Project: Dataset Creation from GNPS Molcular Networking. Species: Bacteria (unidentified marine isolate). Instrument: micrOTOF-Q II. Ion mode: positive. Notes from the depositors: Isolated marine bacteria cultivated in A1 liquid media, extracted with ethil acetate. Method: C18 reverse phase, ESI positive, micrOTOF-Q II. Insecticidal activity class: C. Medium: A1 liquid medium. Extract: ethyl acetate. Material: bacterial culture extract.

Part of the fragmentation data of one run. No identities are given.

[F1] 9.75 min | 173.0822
strong (>30%): 153.083 146.056 134.058 117.079 116.057 115.052 113.019 106.057 105.984 104.051
medium (5-30%): 132.086 105.052 94.066

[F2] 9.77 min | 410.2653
strong (>30%): 410.271
weak (<5%): 408.185 393.120 392.261 377.149 376.122 352.226 336.224 323.218 322.221 314.216 294.221 286.097 282.146 122.092 120.079 98.092 96.074

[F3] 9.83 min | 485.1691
strong (>30%): 483.215 243.090 172.099 170.074 145.073 130.060 120.081 105.074 104.051 103.050
medium (5-30%): 452.162 405.232 338.221 297.117 273.138 155.092 131.067 119.063

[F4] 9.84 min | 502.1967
strong (>30%): 500.370 484.202 456.193 347.168 340.102 313.132 243.087 172.086 112.041
medium (5-30%): 500.200 483.283 430.161 380.172 369.212 368.178 286.142 283.140 198.069

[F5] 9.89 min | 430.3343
strong (>30%): 428.304
medium (5-30%): 412.316 398.303 98.092
weak (<5%): 413.323 411.293 411.165 410.294 396.297 370.258 283.164 150.140 123.087 117.067 114.096 108.084 105.073 94.062

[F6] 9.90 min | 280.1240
strong (>30%): 278.119 264.087 263.103 262.102 261.109 254.140 152.081 144.076 143.089 132.032 124.107 122.092 121.045 119.066 116.041 115.061 110.052 95.046

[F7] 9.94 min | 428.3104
strong (>30%): 428.311
medium (5-30%): 426.295 410.306
weak (<5%): 412.267 411.277 409.214 396.282 340.235 263.111 150.126 136.118 131.081 123.081 122.062 114.091 108.075 98.092 94.062

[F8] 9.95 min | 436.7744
strong (>30%): 435.163 420.167 418.127 417.151 407.153 405.127 376.137 361.138 360.205 335.190 332.136 332.070 304.194 303.373 291.127 178.086 144.067 136.078

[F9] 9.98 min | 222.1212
strong (>30%): 121.063 103.053
medium (5-30%): 122.072 106.062 104.055 93.066 92.061 91.058
weak (<5%): 164.087 163.064 153.060 136.113 123.065 120.038 108.081 107.107 105.055 101.092

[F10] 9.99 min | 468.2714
strong (>30%): 468.273
medium (5-30%): 466.262 449.159 336.089
weak (<5%): 452.211 450.212 449.303 436.227 432.231 408.148 394.222 393.194 389.148 380.223 378.203 323.130 287.115 105.066

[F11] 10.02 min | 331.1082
strong (>30%): 331.109
medium (5-30%): 130.064
weak (<5%): 329.187 329.097 314.200 313.102 311.097 287.109 286.200 285.107 258.998 159.068 158.060 147.108 137.040 123.080 117.063 104.050

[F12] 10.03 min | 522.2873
strong (>30%): 522.286
medium (5-30%): 520.208 504.180 480.201 416.234 303.130 298.107 269.104 136.058 105.067
weak (<5%): 519.263 502.302 489.221 456.200 350.119 312.127 289.046 271.078

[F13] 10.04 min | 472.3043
strong (>30%): 472.302
medium (5-30%): 470.266 399.102 394.139 341.216 337.141 318.236 278.081 260.242 184.077 150.122 110.051 105.065 98.096
weak (<5%): 442.150 321.135 281.064 156.118

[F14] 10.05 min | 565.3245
strong (>30%): 565.324
medium (5-30%): 409.252 408.251 394.236
weak (<5%): 563.246 521.334 454.258 453.270 436.243 432.213 416.101 410.259 336.234 312.126 291.157 267.181 142.077 130.067

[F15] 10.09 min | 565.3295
strong (>30%): 565.330
medium (5-30%): 410.252 409.260 408.256 394.232
weak (<5%): 563.274 530.197 480.288 453.286 436.238 430.143 406.165 395.228 366.207 312.117 302.141 123.115 107.080

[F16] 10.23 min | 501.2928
strong (>30%): 501.291
medium (5-30%): 499.186 285.101 131.082
weak (<5%): 499.426 498.299 483.225 481.154 469.276 468.247 457.180 369.202 341.214 334.128 301.089 286.115 120.046 119.074

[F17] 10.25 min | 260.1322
strong (>30%): 130.068 112.035 103.056
medium (5-30%): 258.132 211.120 158.083 147.086 132.075 131.065 127.098 121.090 121.025 112.100 109.061 105.075 105.033 95.052 94.061

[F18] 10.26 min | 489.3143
strong (>30%): 487.248 487.129 473.194 443.131 403.178 399.243 397.236 359.158 357.219 356.128 319.147 284.100 260.087 147.088 133.084 131.075 103.049 99.047

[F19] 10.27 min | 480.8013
strong (>30%): 479.183 478.235 463.212 462.220 453.196 447.227 414.153 412.693 387.320 334.209 308.125 298.120 287.096 284.148 121.059
medium (5-30%): 435.249 300.130 117.081

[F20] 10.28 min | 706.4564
strong (>30%): 706.451
medium (5-30%): 704.406 476.285 316.162 282.124
weak (<5%): 477.294 469.178 457.132 422.227 419.171 418.218 406.153 382.173 374.118 365.180 349.088 316.067 305.138

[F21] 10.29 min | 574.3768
strong (>30%): 572.335 572.293 503.219 461.282 412.332 347.171 120.082 98.094
medium (5-30%): 526.173 500.256 414.341 348.129 343.111 326.147 279.186 272.123 121.071 114.050

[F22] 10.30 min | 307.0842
strong (>30%): 290.111 120.074 106.036
medium (5-30%): 305.282 305.173 291.131 279.085 263.177 261.082 144.099 130.055 123.072 115.057 107.045 105.065 104.057 99.043 96.038

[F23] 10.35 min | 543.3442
strong (>30%): 543.340
medium (5-30%): 541.301 527.180 524.323 512.217 500.195 487.202 485.187 413.251 402.225 380.141 318.090 316.114 315.083 307.141 268.124 131.080 118.062

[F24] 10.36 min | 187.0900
strong (>30%): 172.077 171.068 160.127 143.099 132.052 131.041 120.046 119.042 118.034 117.056 112.115 107.041 105.066 103.058 98.974 92.059 91.044
medium (5-30%): 97.999

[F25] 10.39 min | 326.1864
strong (>30%): 326.186
medium (5-30%): 324.127 309.082 299.192 298.196 281.090 137.107 125.068 109.069 98.093
weak (<5%): 309.165 308.167 283.110 282.144 278.173 273.175 125.002 124.112

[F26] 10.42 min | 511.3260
strong (>30%): 509.253 495.194 494.192 493.247 492.170 479.203 379.141 378.214 371.199 333.152 303.224 288.118 284.138 279.107 265.159 135.055 133.086 130.060

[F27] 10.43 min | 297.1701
strong (>30%): 297.166
medium (5-30%): 295.133 268.157 267.158 263.082
weak (<5%): 279.172 277.170 269.225 267.067 266.162 265.141 264.083 181.077 154.067 120.079 112.066 108.072 107.065

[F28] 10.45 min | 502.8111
strong (>30%): 501.264 500.241 400.123 368.185 366.173 329.151 291.225 283.053 269.070
medium (5-30%): 485.309 483.327 398.204 319.070 286.186 274.094 159.063 132.083 109.043

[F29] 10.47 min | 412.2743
strong (>30%): 410.303
medium (5-30%): 396.291 395.289 394.266 393.153 392.285 324.227 320.243 306.220 114.094 98.094
weak (<5%): 321.232 280.196 279.212 124.103 121.069 119.089 108.086

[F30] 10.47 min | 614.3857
strong (>30%): 612.343 612.204 611.337 599.174 481.207 460.252 426.256 398.248 383.201 337.107 331.107 330.162 325.106 312.134 133.094 106.063 101.056 91.045
